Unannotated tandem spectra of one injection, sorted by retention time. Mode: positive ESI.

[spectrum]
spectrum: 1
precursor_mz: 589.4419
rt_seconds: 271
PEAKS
• mz[91.052]=65
• mz[93.070]=111
• mz[95.050]=64
• mz[99.079]=121
• mz[105.070]=68
• mz[107.085]=70
• mz[133.099]=72
• mz[135.115]=61
• mz[147.117]=74
• mz[151.112]=148
• mz[159.117]=68
• mz[161.135]=62
• mz[179.142]=317
• mz[205.155]=65
• mz[221.155]=69
• mz[241.192]=64
• mz[259.206]=73
• mz[277.216]=1000
• mz[278.220]=109
• mz[295.228]=433
• mz[296.232]=126
• mz[359.258]=64
• mz[437.332]=55
• mz[455.355]=92
• mz[457.326]=94
• mz[475.340]=64
• mz[553.423]=76
• mz[571.430]=98

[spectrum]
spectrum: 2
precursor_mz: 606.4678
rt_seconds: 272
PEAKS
• mz[81.070]=70
• mz[83.087]=89
• mz[95.085]=55
• mz[99.080]=211
• mz[107.081]=60
• mz[109.097]=76
• mz[121.101]=121
• mz[127.112]=84
• mz[131.086]=65
• mz[145.100]=54
• mz[149.133]=76
• mz[151.112]=209
• mz[157.101]=77
• mz[163.113]=57
• mz[175.148]=63
• mz[179.141]=360
• mz[205.160]=58
• mz[241.193]=70
• mz[275.202]=59
• mz[277.215]=1000
• mz[278.220]=113
• mz[295.225]=723
• mz[303.231]=106
• mz[321.242]=83
• mz[455.356]=71
• mz[473.361]=106
• mz[553.420]=86
• mz[571.439]=200

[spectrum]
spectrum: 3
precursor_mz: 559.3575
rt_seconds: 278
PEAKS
• mz[79.054]=95
• mz[95.049]=71
• mz[97.066]=99
• mz[105.071]=92
• mz[121.105]=211
• mz[125.061]=67
• mz[133.072]=66
• mz[133.104]=142
• mz[135.120]=133
• mz[149.131]=86
• mz[151.112]=282
• mz[159.085]=86
• mz[161.132]=242
• mz[163.109]=97
• mz[173.134]=77
• mz[179.144]=536
• mz[189.009]=71
• mz[189.128]=76
• mz[203.144]=145
• mz[221.156]=79
• mz[237.150]=110
• mz[238.153]=92
• mz[259.206]=111
• mz[277.216]=1000
• mz[278.222]=170
• mz[283.155]=89
• mz[295.226]=154
• mz[527.729]=68

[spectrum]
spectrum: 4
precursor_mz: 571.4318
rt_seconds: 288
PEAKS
• mz[81.048]=60
• mz[81.070]=135
• mz[92.059]=66
• mz[93.069]=146
• mz[97.063]=96
• mz[107.086]=306
• mz[121.102]=124
• mz[126.961]=54
• mz[133.101]=92
• mz[135.081]=63
• mz[135.114]=201
• mz[141.091]=54
• mz[147.120]=172
• mz[149.130]=119
• mz[151.072]=54
• mz[151.111]=97
• mz[157.101]=56
• mz[161.132]=97
• mz[163.110]=80
• mz[171.115]=86
• mz[179.142]=337
• mz[185.134]=61
• mz[193.159]=124
• mz[277.215]=1000
• mz[278.211]=107
• mz[295.220]=72
• mz[470.123]=59
• mz[571.436]=371

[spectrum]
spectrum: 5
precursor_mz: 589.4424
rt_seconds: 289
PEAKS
• mz[79.055]=91
• mz[81.070]=120
• mz[83.047]=92
• mz[93.068]=114
• mz[105.047]=79
• mz[105.066]=79
• mz[109.100]=115
• mz[119.085]=119
• mz[121.099]=83
• mz[123.070]=61
• mz[128.120]=63
• mz[135.117]=194
• mz[149.133]=143
• mz[151.111]=79
• mz[161.129]=74
• mz[167.080]=61
• mz[179.143]=171
• mz[193.162]=61
• mz[242.199]=66
• mz[259.199]=61
• mz[277.179]=73
• mz[277.216]=1000
• mz[278.219]=189
• mz[295.228]=526
• mz[319.218]=146
• mz[531.970]=76
• mz[571.441]=215
• mz[572.436]=132

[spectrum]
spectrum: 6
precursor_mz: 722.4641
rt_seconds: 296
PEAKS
• mz[93.069]=27
• mz[105.067]=18
• mz[119.085]=15
• mz[129.069]=18
• mz[157.102]=13
• mz[177.091]=14
• mz[183.119]=23
• mz[186.133]=18
• mz[197.137]=22
• mz[201.169]=12
• mz[202.998]=13
• mz[229.162]=12
• mz[307.203]=18
• mz[317.209]=426
• mz[318.213]=109
• mz[334.134]=12
• mz[367.223]=196
• mz[368.192]=16
• mz[368.227]=28
• mz[375.297]=15
• mz[427.245]=367
• mz[428.250]=123
• mz[429.168]=14
• mz[429.248]=31
• mz[661.452]=39
• mz[662.450]=22
• mz[720.844]=12
• mz[722.474]=1000

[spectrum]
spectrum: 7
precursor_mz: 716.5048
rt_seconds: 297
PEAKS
• mz[81.070]=167
• mz[93.070]=207
• mz[95.086]=194
• mz[105.070]=259
• mz[107.085]=185
• mz[119.085]=243
• mz[131.085]=329
• mz[133.101]=180
• mz[135.117]=159
• mz[143.086]=211
• mz[145.099]=176
• mz[147.117]=155
• mz[157.103]=153
• mz[159.118]=173
• mz[169.102]=138
• mz[171.118]=146
• mz[173.134]=250
• mz[179.145]=532
• mz[185.133]=180
• mz[197.131]=153
• mz[199.149]=206
• mz[211.147]=238
• mz[225.163]=141
• mz[267.212]=721
• mz[277.218]=1000
• mz[278.221]=237
• mz[285.225]=165
• mz[295.229]=656

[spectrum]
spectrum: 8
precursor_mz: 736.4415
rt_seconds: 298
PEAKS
• mz[97.066]=557
• mz[98.058]=72
• mz[107.084]=68
• mz[121.099]=69
• mz[149.131]=67
• mz[259.216]=92
• mz[285.146]=247
• mz[317.207]=124
• mz[318.220]=110
• mz[322.188]=110
• mz[363.220]=65
• mz[381.205]=123
• mz[382.208]=115
• mz[383.135]=70
• mz[383.183]=116
• mz[383.227]=144
• mz[384.236]=153
• mz[399.155]=74
• mz[411.211]=70
• mz[442.236]=75
• mz[443.242]=81
• mz[615.409]=378
• mz[616.403]=246
• mz[665.428]=104
• mz[675.357]=95
• mz[675.426]=1000
• mz[676.356]=124
• mz[676.437]=503

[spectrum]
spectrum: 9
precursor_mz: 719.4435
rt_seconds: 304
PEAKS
• mz[81.070]=48
• mz[97.064]=32
• mz[105.069]=57
• mz[107.086]=37
• mz[131.088]=48
• mz[143.084]=55
• mz[145.097]=51
• mz[157.101]=76
• mz[159.117]=31
• mz[171.117]=71
• mz[185.131]=35
• mz[199.146]=76
• mz[305.191]=135
• mz[317.210]=783
• mz[318.212]=161
• mz[365.210]=661
• mz[366.213]=137
• mz[425.230]=1000
• mz[426.232]=293
• mz[599.413]=135
• mz[659.434]=446
• mz[660.440]=110
• mz[661.440]=39

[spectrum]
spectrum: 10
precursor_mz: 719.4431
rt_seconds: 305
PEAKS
• mz[81.069]=36
• mz[105.072]=32
• mz[108.091]=41
• mz[119.078]=43
• mz[129.065]=50
• mz[131.085]=133
• mz[141.071]=42
• mz[145.103]=82
• mz[149.129]=40
• mz[171.123]=50
• mz[173.131]=38
• mz[185.132]=40
• mz[270.311]=38
• mz[277.221]=39
• mz[283.199]=34
• mz[305.187]=79
• mz[317.209]=475
• mz[318.211]=106
• mz[365.153]=37
• mz[365.209]=562
• mz[366.210]=142
• mz[425.182]=106
• mz[425.230]=1000
• mz[426.233]=248
• mz[427.238]=109
• mz[659.436]=281
• mz[660.438]=93
• mz[661.440]=49

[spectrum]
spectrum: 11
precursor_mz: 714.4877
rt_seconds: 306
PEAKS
• mz[93.068]=202
• mz[95.083]=115
• mz[105.071]=302
• mz[109.101]=246
• mz[131.086]=170
• mz[133.101]=132
• mz[143.083]=271
• mz[147.120]=225
• mz[154.073]=135
• mz[155.085]=161
• mz[157.104]=185
• mz[159.117]=169
• mz[161.135]=242
• mz[171.117]=286
• mz[179.144]=626
• mz[182.107]=209
• mz[184.118]=101
• mz[186.138]=118
• mz[197.134]=120
• mz[199.150]=1000
• mz[209.131]=98
• mz[255.179]=149
• mz[255.210]=148
• mz[265.199]=248
• mz[277.215]=747
• mz[278.215]=221
• mz[283.209]=727
• mz[295.227]=370

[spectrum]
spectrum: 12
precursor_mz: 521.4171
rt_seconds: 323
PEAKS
• mz[79.050]=85
• mz[81.072]=179
• mz[91.055]=53
• mz[93.070]=159
• mz[95.085]=149
• mz[99.080]=108
• mz[105.072]=142
• mz[107.085]=109
• mz[109.101]=109
• mz[111.082]=54
• mz[121.102]=81
• mz[133.099]=52
• mz[135.119]=217
• mz[147.116]=55
• mz[151.110]=156
• mz[161.133]=227
• mz[177.128]=55
• mz[179.145]=830
• mz[180.149]=82
• mz[185.137]=66
• mz[192.188]=56
• mz[195.137]=64
• mz[209.192]=109
• mz[221.155]=83
• mz[259.210]=58
• mz[277.219]=1000
• mz[278.223]=122
• mz[295.230]=112

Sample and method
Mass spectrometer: Maxis II HD Bruker q-TOF
Material: (3Z,5E)-4-hydroxy-6-(4-hydroxyphenyl)hexa-3,5-dien-2-one
Run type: standard
Title: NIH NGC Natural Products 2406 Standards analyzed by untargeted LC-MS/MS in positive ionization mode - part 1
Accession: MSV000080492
